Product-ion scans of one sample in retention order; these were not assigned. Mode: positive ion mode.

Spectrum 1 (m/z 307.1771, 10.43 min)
strong (>30%): 261.187 205.122 177.127
medium (5-30%): 231.135 215.176 206.123 178.129 159.117 149.131 145.097 135.043 133.102 131.083 121.101 119.086 109.064 107.086 95.087 93.072 83.085 81.070 69.070

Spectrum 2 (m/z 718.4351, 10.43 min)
strong (>30%): 368.242 351.216
medium (5-30%): 370.262 369.246 353.232 352.222 335.220 333.206
weak (<5%): 315.197

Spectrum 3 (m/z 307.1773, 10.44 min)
strong (>30%): 261.183 205.122 177.128 95.085
medium (5-30%): 243.173 231.134 206.124 191.103 163.114 159.117 149.134 149.092 145.100 137.060 135.116 131.085 121.101 121.063 119.085 109.099 107.084 93.070

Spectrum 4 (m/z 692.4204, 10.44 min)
strong (>30%): 368.241 351.215 325.201
medium (5-30%): 369.244 353.234 352.222 342.227 333.205 326.205 308.193 307.189
weak (<5%): 370.255 343.237 335.222 334.210 327.211 315.199

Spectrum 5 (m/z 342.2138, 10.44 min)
strong (>30%): 307.188 289.179 261.184 205.124
medium (5-30%): 308.193 290.181 271.169 262.188 243.173 233.191 231.135 206.127 201.161 177.128
weak (<5%): 215.182 191.100 135.040 133.096 123.078 119.086 95.086 81.070

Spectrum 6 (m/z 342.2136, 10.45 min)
strong (>30%): 289.178 261.185 205.123
medium (5-30%): 307.191 290.180 271.165 262.187 243.175 231.136 206.126 177.129 135.043 95.089
weak (<5%): 308.195 272.173 232.136 215.180 177.091 173.130 149.127 137.060 107.085

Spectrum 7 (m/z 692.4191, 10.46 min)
strong (>30%): 351.217 325.201
medium (5-30%): 370.255 369.243 368.245 353.228 352.221 342.226 335.219 333.204 326.207 307.188
weak (<5%): 349.195 343.225 334.202 315.197 308.193 289.179

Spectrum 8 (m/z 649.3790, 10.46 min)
strong (>30%): 325.203 307.191
medium (5-30%): 326.202 308.196 289.179
weak (<5%): 309.199 290.190 261.196

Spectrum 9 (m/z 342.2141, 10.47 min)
strong (>30%): 289.179 261.185 205.122
medium (5-30%): 307.193 290.184 271.165 262.189 243.179 231.136 206.123 177.128
weak (<5%): 308.202 291.179 233.191 191.103 183.112 135.044 121.108 95.085

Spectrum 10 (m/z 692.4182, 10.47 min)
strong (>30%): 351.216 325.199
medium (5-30%): 370.255 369.242 368.246 353.232 352.216 342.223 335.225 333.203 326.203 308.192 307.190
weak (<5%): 343.228 334.224 327.213 325.324 289.175

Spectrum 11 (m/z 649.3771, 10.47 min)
strong (>30%): 325.200 307.189
medium (5-30%): 326.202 308.193 289.179
weak (<5%): 351.211 327.215 317.217 309.215 298.196 290.180 205.120

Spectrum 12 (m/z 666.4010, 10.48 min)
strong (>30%): 325.200
medium (5-30%): 342.229 326.203 317.208 308.189 307.189 299.200
weak (<5%): 351.232 343.233 335.219 333.200 308.228 300.203 271.208 205.149 147.081

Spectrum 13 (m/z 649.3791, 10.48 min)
strong (>30%): 325.197 307.190
medium (5-30%): 351.214 327.204 326.205 317.213 308.193 289.181
weak (<5%): 425.261 368.267 333.213 315.194 309.190 299.244 299.191 297.171 290.168 289.254 261.181 179.099 147.079

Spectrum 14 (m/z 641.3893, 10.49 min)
strong (>30%): 317.210 299.200
medium (5-30%): 351.214 335.262 333.204 325.203 319.236 318.212 307.190 301.195 300.205 290.197 289.181 281.201 271.213 148.079 147.083
weak (<5%): 583.320 349.171 315.186 217.200 147.122

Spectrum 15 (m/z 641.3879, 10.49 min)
strong (>30%): 318.213 317.210 307.186 299.202
medium (5-30%): 394.389 351.215 333.208 325.200 319.227 308.192 300.202 289.181 281.191 271.223 253.224 147.077
weak (<5%): 625.381 290.183 235.206

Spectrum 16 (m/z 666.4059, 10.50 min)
strong (>30%): 325.200 307.189
medium (5-30%): 342.228 326.205 317.216 299.198
weak (<5%): 343.227 334.219 333.211 327.203 316.268 315.200 308.192 300.188 289.179 271.197

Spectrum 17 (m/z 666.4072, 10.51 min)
strong (>30%): 325.201
medium (5-30%): 342.224 326.206 317.211 308.188 307.233 307.189 299.202
weak (<5%): 351.217 343.225 333.210 318.212 300.203 289.181

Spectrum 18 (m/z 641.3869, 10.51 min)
strong (>30%): 317.214 307.192 299.199
medium (5-30%): 641.383 608.424 352.225 335.217 329.190 326.197 325.184 319.275 318.214 308.180 300.201 289.211 281.179 271.201 253.212 206.121 205.107 201.119 147.080

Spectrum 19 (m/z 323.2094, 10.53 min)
strong (>30%): 289.180 261.187 205.122 177.127
medium (5-30%): 271.167 243.172 233.188 231.137 206.123 191.109 149.131 137.060 133.101 121.102 119.085 109.101 107.084 95.086
weak (<5%): 201.163 135.080 135.048 123.117

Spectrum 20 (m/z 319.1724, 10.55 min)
strong (>30%): 149.059
medium (5-30%): 301.201 257.193 245.183 231.139 207.144 191.109 189.184 185.137 171.118 163.079 161.130 157.101 150.061 147.084 145.100 135.081 133.099 121.065 119.083 109.102 69.067

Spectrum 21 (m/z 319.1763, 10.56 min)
strong (>30%): 149.060
medium (5-30%): 257.188 217.155 201.154 163.076 150.060 147.078 145.101 135.076 121.066 107.086 93.070 81.070 69.069
weak (<5%): 301.231 163.114 159.119 133.105 133.066 131.079 119.085 79.052

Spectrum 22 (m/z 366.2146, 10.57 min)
strong (>30%): 165.090 147.082
medium (5-30%): 349.196 331.195 315.199 303.202 301.187 297.182 287.202 285.187 273.180 245.185 219.137 205.125 166.096 149.095 148.080 133.101 119.087 109.099 107.051 85.029

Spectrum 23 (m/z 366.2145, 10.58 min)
strong (>30%): 165.090 147.080
medium (5-30%): 349.199 331.193 319.186 315.199 305.211 303.223 287.198 283.172 243.178 221.147 205.127 189.126 185.126 179.073 177.124 166.095 151.100 133.101 107.087 105.068

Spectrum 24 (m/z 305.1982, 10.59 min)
strong (>30%): 173.133 119.088 99.044
medium (5-30%): 261.179 225.165 211.147 199.119 191.143 177.127 171.116 163.113 161.141 157.101 147.080 145.103 143.085 135.116 129.068 107.084 95.050 93.071 71.048

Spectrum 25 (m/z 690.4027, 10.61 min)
strong (>30%): 337.200 319.191
medium (5-30%): 354.223 338.208 321.200 320.190 307.184 305.210 149.057
weak (<5%): 539.059 393.175 369.168 355.187 352.235 351.386 351.222 349.222 337.329 335.211 325.202 319.336 264.197

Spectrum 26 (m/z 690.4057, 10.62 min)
strong (>30%): 337.201 319.191
medium (5-30%): 338.206 320.193
weak (<5%): 545.689 384.299 356.238 352.226 335.189 324.805 321.198 305.211

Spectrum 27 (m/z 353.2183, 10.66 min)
strong (>30%): 317.214 299.198 289.212 273.185 271.207 247.170 231.174 219.173 161.128 159.116 149.060 145.101 135.115 133.100 121.102 119.084 109.100 107.085 95.084 95.049 85.062 85.027

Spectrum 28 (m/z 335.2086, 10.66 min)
strong (>30%): 317.208 271.203 149.060 147.080 95.051
medium (5-30%): 301.182 289.213 273.184 231.171 229.190 213.163 177.124 173.129 161.133 159.119 133.102 121.102 119.085 109.101 107.085 99.042 95.086

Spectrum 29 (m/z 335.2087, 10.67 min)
strong (>30%): 317.211 289.213 271.203 231.172 213.164 177.129 149.059 147.081 133.101 119.083 95.049
medium (5-30%): 272.204 257.191 229.192 203.110 171.114 159.119 157.098 147.113 145.102 99.044 95.086

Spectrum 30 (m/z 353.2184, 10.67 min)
strong (>30%): 317.210 299.199 289.215 271.206 231.173 219.175 213.165 177.127 121.100 119.087 109.101 107.085 95.084 95.049 85.027 81.069
medium (5-30%): 247.165 229.190 173.130 171.115 159.117 133.097

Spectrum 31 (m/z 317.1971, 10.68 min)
strong (>30%): 271.207 213.161 149.060
medium (5-30%): 299.212 231.173 219.161 171.116 159.117 157.099 147.085 145.103 139.075 133.100 131.085 129.067 127.076 121.062 107.087 105.070 95.086 95.048 69.068

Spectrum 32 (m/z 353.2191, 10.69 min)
strong (>30%): 317.211 299.198 289.217 271.205 231.175 229.195 219.171 173.133 109.101 107.086 95.086 95.050
medium (5-30%): 247.173 213.165 201.164 177.162 159.117 147.118 133.101 121.101 85.065 85.029

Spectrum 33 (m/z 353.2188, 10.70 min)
strong (>30%): 317.212 299.200 289.216 271.206 247.203 231.174 229.193 219.172 213.162 133.100 121.101 119.087 95.049 85.065
medium (5-30%): 275.198 177.161 177.126 161.133 159.117 109.102 107.085 95.085

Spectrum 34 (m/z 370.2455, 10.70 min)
strong (>30%): 317.211 289.215 271.206
medium (5-30%): 335.216 319.215 318.216 299.202 290.218 275.200 272.207 253.193 247.206 231.172 229.196 215.176 213.162 205.125 189.161 187.143 159.116 99.046 95.050

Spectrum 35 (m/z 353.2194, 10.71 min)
strong (>30%): 317.211 299.199 289.217 271.206 231.173 229.194 219.174 213.164 177.127 109.102 95.084 95.048
medium (5-30%): 318.217 247.168 173.133 161.131 159.116 147.116 133.100 121.100 119.084 107.085

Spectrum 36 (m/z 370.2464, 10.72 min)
strong (>30%): 318.215 317.212 289.216 271.207
medium (5-30%): 335.222 299.200 290.218 275.202 272.211 253.195 247.202 231.174 229.198 213.162 159.118 133.104 109.100 95.085 95.048
weak (<5%): 259.164 243.176 205.122

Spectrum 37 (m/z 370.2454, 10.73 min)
strong (>30%): 317.212 289.215 271.205
medium (5-30%): 335.222 318.215 299.197 290.221 281.188 275.199 272.208 247.201 232.175 231.174 229.193 213.164 205.123 203.176 177.126 121.102 99.043 95.049
weak (<5%): 253.190

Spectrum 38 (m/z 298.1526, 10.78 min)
strong (>30%): 181.051 163.038 139.038 135.045
medium (5-30%): 263.163 199.059 182.052 165.086 161.058 153.054 140.042 133.065 131.088 107.048 105.071 85.068 83.048
weak (<5%): 245.137 185.128 183.115 121.101 111.040

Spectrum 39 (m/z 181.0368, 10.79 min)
strong (>30%): 107.049 79.054 77.038
medium (5-30%): 139.038 135.044 108.052 95.052 83.051 65.038
weak (<5%): 155.031 137.021 121.032 111.043 105.046 91.053 78.037

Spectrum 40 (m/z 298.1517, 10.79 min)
strong (>30%): 181.050 163.039 139.041 135.043
medium (5-30%): 164.043 161.059 153.055 140.041 136.049 131.087 111.043 107.049 85.064 83.086
weak (<5%): 199.062 189.059 182.052 159.083 157.098 133.064 121.027 65.037

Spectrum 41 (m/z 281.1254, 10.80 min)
strong (>30%): 181.049 163.037 135.043
medium (5-30%): 171.112 161.057 153.056 140.049 139.037 137.060 133.062 131.085 125.056 111.043 107.048 105.069 93.070 85.065 83.084 83.048 79.055
weak (<5%): 147.083 83.013

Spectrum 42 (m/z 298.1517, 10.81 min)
strong (>30%): 181.050 163.039 139.038 135.044
medium (5-30%): 217.150 182.052 175.077 171.117 164.042 161.059 153.054 140.043 133.061 131.085 121.100 119.080 111.044 107.052 99.044 85.065 83.085 79.053

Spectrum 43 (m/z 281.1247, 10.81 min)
strong (>30%): 181.049 163.039 135.044
medium (5-30%): 217.118 199.106 164.044 163.107 162.062 161.061 145.104 140.046 139.039 137.054 133.062 131.084 121.029 111.042 107.049 105.073 99.045 85.064 83.047

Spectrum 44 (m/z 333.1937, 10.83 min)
strong (>30%): 165.091
medium (5-30%): 317.209 315.197 287.200 271.203 219.137 213.158 177.129 173.134 166.095 163.110 161.062 159.116 149.093 147.079 135.117 123.080 119.084 107.083 97.064 95.085 95.050

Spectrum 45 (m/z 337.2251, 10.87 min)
strong (>30%): 131.086
medium (5-30%): 301.211 273.223 205.122 199.149 161.094 159.113 153.127 149.124 149.095 149.057 147.115 125.133 121.099 119.089 109.100 107.086 105.070 95.085 93.070 81.070 69.070

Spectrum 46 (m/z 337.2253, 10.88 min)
strong (>30%): 133.104 131.085
medium (5-30%): 301.216 273.224 263.166 221.150 205.121 165.095 161.132 159.114 149.099 147.110 145.102 132.086 121.100 119.087 99.042 95.085 93.068 91.054 81.069 69.069

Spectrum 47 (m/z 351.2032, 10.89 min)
strong (>30%): 287.203 259.206 245.189 135.081
medium (5-30%): 317.210 305.217 289.219 288.204 273.185 269.187 241.195 229.159 227.177 203.137 201.163 177.128 163.075 159.116 121.098 119.084 107.086 95.088

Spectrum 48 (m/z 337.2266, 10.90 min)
strong (>30%): 301.218 273.222 245.154 205.122 149.095 131.085 119.083 107.084
medium (5-30%): 321.207 263.164 199.146 185.132 161.131 159.116 145.101 135.117 123.080 121.100 109.098 105.071 99.045 95.087

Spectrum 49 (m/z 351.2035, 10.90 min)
strong (>30%): 287.201 245.190 135.080
medium (5-30%): 317.212 288.205 273.185 269.187 259.208 229.156 227.180 203.176 201.162 187.147 177.127 173.133 163.105 163.076 159.119 145.100 131.085 107.084 95.087

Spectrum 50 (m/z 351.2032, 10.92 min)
strong (>30%): 287.200 245.189 135.079
medium (5-30%): 317.210 315.196 305.213 289.211 288.206 273.184 269.189 259.204 229.161 227.179 201.162 175.110 163.075 159.117 119.086 117.070 109.101 107.084 95.086

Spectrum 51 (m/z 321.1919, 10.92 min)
strong (>30%): 205.123 99.043
medium (5-30%): 285.184 263.164 261.185 245.156 206.131 203.138 185.131 175.147 161.128 161.094 159.119 149.099 147.112 145.100 131.085 121.104 119.089 111.080 109.099 105.070

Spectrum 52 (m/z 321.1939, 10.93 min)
strong (>30%): 263.165 245.154 205.121 149.096 99.043
medium (5-30%): 273.218 206.124 203.141 185.132 161.096 159.115 147.118 145.102 143.085 131.085 129.068 121.101 119.086 111.080 105.068 93.069 81.073

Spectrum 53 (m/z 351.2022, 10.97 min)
strong (>30%): 287.200 273.176 245.188 163.076 135.080
medium (5-30%): 335.218 333.206 315.199 305.214 289.220 288.232 288.202 269.188 259.202 259.172 189.126 121.100 119.085 117.069 107.084 95.084 95.049

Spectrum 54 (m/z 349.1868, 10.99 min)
strong (>30%): 333.205 305.212 303.200 287.200 273.183 245.187 163.075 135.083
medium (5-30%): 331.189 315.197 285.184 269.189 259.204 257.183 205.123 177.130 145.100 119.085 109.102 109.063 95.086 81.070

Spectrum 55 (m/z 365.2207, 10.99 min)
strong (>30%): 349.201 333.204 331.192 303.192 165.096 149.059 147.080 107.049
medium (5-30%): 315.195 313.182 287.202 285.185 261.193 243.169 229.153 205.121 179.070 173.130 171.117 163.074 139.107 123.120

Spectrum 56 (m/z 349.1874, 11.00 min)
strong (>30%): 333.202 315.193 305.208 303.193 287.199 285.182 273.181 205.120 163.075 135.081
medium (5-30%): 273.145 259.162 255.168 227.134 215.103 175.071 171.115 161.130 159.118 121.100 95.085 95.049

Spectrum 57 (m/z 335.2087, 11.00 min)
strong (>30%): 289.216 271.205
medium (5-30%): 317.209 290.218 272.206 219.139 215.142 201.125 147.079 121.100 95.084
weak (<5%): 243.210 187.143 177.167 173.132 173.099 165.088 131.083 119.085 107.087 81.070 69.070

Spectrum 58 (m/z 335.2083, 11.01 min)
strong (>30%): 289.215
medium (5-30%): 317.210 290.219 271.205 243.208 215.142 201.128
weak (<5%): 272.208 219.141 187.111 177.165 175.147 173.130 161.096 159.120 149.095 147.080 133.098 119.085 107.085 95.085 69.069

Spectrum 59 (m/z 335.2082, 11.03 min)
strong (>30%): 289.215
medium (5-30%): 317.210 290.218 272.207 271.205 243.208 219.137
weak (<5%): 215.141 201.127 187.111 177.163 175.147 173.131 173.096 163.146 159.115 149.095 147.083 145.100 131.083 119.085 107.085

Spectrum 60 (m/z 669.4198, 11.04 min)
strong (>30%): 335.220 317.210
medium (5-30%): 336.225 318.216
weak (<5%): 337.225 321.202 319.220 289.215

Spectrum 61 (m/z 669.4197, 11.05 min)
strong (>30%): 335.221 317.210
medium (5-30%): 337.222 336.221 318.213
weak (<5%): 334.206 333.207 321.200 319.214 289.211

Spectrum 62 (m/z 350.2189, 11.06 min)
strong (>30%): 315.192 289.216 287.200 273.182 269.191 255.173 163.076 95.051
medium (5-30%): 333.200 303.195 297.189 227.177 205.117 199.141 187.145 173.129 161.130 147.113 135.082 121.101 119.086 95.087

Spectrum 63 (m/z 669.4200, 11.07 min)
strong (>30%): 335.220 317.209
medium (5-30%): 336.223 318.217
weak (<5%): 337.221 333.203 289.213

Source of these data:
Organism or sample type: Eremophila macmillaniana
Acquired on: micrOTOF-Q II
Phylogenetic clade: h11
Material: leaf extract
Setting: eremean
Project: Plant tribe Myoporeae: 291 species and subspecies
